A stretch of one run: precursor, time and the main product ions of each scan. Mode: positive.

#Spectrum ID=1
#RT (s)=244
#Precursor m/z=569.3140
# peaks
569.3137,100.00
END

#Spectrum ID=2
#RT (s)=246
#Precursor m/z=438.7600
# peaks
119.0499,7.06
147.0449,87.30
148.0479,16.38
204.1013,100.00
205.1045,20.51
218.1165,12.96
221.1301,9.12
275.1762,24.78
276.1802,7.16
292.2002,57.03
421.2178,6.53
END

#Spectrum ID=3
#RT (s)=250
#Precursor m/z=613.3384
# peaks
303.0478,3.96
613.3405,100.00
END

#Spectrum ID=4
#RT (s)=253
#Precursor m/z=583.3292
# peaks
581.3126,4.70
583.3299,100.00
END

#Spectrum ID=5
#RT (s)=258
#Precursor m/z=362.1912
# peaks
361.2119,27.05
362.1873,100.00
END

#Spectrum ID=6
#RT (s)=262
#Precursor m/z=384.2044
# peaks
381.6876,18.20
384.2025,100.00
END

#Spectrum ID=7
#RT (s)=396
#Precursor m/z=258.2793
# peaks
214.2517,13.57
258.2791,100.00
END

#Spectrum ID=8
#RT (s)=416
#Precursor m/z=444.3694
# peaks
95.0867,6.96
99.0453,12.29
105.0708,2.20
107.0870,2.01
109.1035,5.82
119.0863,2.81
121.1024,4.88
123.1162,4.82
133.1017,4.79
135.1172,5.41
147.1175,6.81
149.1349,2.19
161.1331,3.74
163.1485,3.42
165.1636,2.32
175.1466,3.62
179.1782,2.07
245.2257,12.87
263.2367,12.50
264.2412,2.66
307.2637,100.00
308.2673,23.91
309.2698,2.47
325.2730,13.45
326.2780,3.79
444.3681,38.26
END

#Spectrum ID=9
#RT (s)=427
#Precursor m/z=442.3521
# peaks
95.0861,8.23
121.1002,3.89
131.0884,3.42
135.1149,3.14
141.1262,11.32
155.1057,6.22
169.1575,5.40
183.1363,5.10
185.1538,7.73
214.9149,2.94
251.2352,3.81
261.2204,7.59
307.2624,8.65
323.2575,100.00
324.2611,24.76
326.2733,3.53
335.1604,3.36
353.1654,4.79
371.1674,3.61
386.1557,3.42
415.1977,21.29
416.2048,5.49
442.3515,28.27
END

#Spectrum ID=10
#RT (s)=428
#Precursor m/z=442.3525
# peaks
95.0879,6.52
99.0449,5.03
121.0991,4.82
123.1181,4.45
135.1192,10.72
141.1263,6.77
155.1044,8.48
169.1600,11.26
183.1361,7.60
185.1550,4.53
251.2385,7.48
261.2246,5.40
307.2617,10.60
317.1443,5.69
323.2574,100.00
324.2610,28.88
325.2726,17.74
335.1506,6.35
415.2013,10.14
416.1901,8.64
442.3510,24.18
END

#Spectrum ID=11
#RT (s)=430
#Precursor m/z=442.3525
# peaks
93.0723,3.18
95.0935,3.68
99.0456,3.12
107.0858,3.89
109.1037,3.39
113.9628,3.92
121.1035,4.31
123.1168,3.18
135.1198,3.21
141.1250,3.12
153.1290,18.65
154.1322,4.49
155.1101,3.33
225.1409,5.29
233.2306,4.46
251.2368,4.37
261.2197,4.78
323.2572,100.00
324.2616,17.26
325.2689,11.11
353.1647,3.92
391.1474,5.53
415.1989,6.74
442.3512,23.00
END

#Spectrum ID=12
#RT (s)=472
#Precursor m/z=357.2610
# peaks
255.2352,3.67
282.2776,16.06
296.2946,100.00
297.2959,29.64
298.3010,5.06
357.2605,96.04
END

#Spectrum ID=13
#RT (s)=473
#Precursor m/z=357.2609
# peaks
255.2296,2.80
269.2493,4.99
282.2784,13.72
296.2946,100.00
297.2992,37.48
298.3032,4.01
357.2604,43.87
END

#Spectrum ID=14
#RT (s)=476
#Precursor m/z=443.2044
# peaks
142.9373,17.69
363.2500,5.10
419.1762,3.82
443.2042,100.00
END

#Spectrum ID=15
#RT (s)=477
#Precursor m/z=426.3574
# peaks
95.0875,6.48
99.0458,2.43
109.1012,4.97
123.1155,3.90
135.1178,2.26
137.1302,3.22
145.1025,3.26
151.1512,3.20
307.2632,100.00
308.2659,30.20
309.2696,6.37
332.1020,2.84
426.3568,33.47
END

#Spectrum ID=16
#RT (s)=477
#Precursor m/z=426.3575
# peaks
95.0858,5.70
109.1016,7.21
121.1013,3.49
123.1184,4.10
135.1154,2.31
151.1507,2.40
163.1474,2.50
307.2629,100.00
308.2655,32.06
309.2665,2.65
342.2699,2.59
426.3565,19.53
END

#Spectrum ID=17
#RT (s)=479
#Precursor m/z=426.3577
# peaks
107.0880,7.01
109.1012,7.55
119.0848,5.25
133.0992,5.79
147.1186,4.14
151.1485,6.13
307.2626,100.00
308.2656,18.31
309.2631,4.25
419.1746,4.37
426.3561,17.16
END

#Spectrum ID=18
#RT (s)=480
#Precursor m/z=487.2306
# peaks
142.9382,4.79
365.1476,6.08
366.1446,5.47
367.2839,6.19
383.1566,11.26
383.2656,4.03
401.1631,10.43
402.1708,5.97
407.2734,4.14
419.1759,33.20
420.1734,8.49
421.1805,6.76
437.1868,18.59
487.2300,100.00
END

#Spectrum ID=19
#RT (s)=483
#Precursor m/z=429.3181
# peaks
307.2602,12.57
308.2658,20.18
323.3104,4.64
427.3593,5.05
429.3175,100.00
END

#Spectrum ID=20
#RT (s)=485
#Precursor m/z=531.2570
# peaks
142.9387,5.55
411.3085,10.88
528.8339,7.60
529.3708,5.70
531.2540,100.00
END

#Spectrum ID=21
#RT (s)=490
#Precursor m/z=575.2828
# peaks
149.0256,4.31
455.3334,12.41
495.3309,6.19
575.2833,100.00
END

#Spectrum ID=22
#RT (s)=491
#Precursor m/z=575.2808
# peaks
277.2148,5.48
455.3329,15.52
573.3354,5.11
575.2816,100.00
END

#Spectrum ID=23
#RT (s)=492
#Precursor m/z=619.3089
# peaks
499.3578,9.58
617.3678,4.84
619.3092,100.00
END

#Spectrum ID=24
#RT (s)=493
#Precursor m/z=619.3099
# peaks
499.3588,6.41
500.3660,3.07
617.3642,2.63
619.3102,100.00
END

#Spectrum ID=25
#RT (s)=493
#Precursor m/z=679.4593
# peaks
679.3008,3.43
679.4595,100.00
END

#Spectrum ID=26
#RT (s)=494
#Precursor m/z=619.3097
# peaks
239.0905,1.48
499.3600,11.54
500.3609,3.12
539.3517,2.38
617.3686,3.57
619.3094,100.00
END

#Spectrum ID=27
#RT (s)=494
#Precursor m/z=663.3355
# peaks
543.3852,3.59
544.3890,1.75
661.3904,1.66
663.3358,100.00
END

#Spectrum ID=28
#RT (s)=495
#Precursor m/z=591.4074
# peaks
589.3145,2.26
591.4062,100.00
END

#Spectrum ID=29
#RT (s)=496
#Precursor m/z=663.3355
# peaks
543.3884,4.14
544.3931,2.43
561.4022,1.32
562.3938,1.49
583.3880,1.11
661.3007,1.14
663.3355,100.00
END

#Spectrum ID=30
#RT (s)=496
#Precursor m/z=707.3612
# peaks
587.4089,4.47
605.4307,1.67
606.4242,1.50
607.4268,2.72
705.4323,1.46
707.3618,100.00
END

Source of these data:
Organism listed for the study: Homo sapiens
MS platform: maXis
Preparation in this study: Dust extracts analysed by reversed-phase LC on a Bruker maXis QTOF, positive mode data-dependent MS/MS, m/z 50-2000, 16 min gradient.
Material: child mattress dust
Health: no asthma
Data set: Mattress Dust
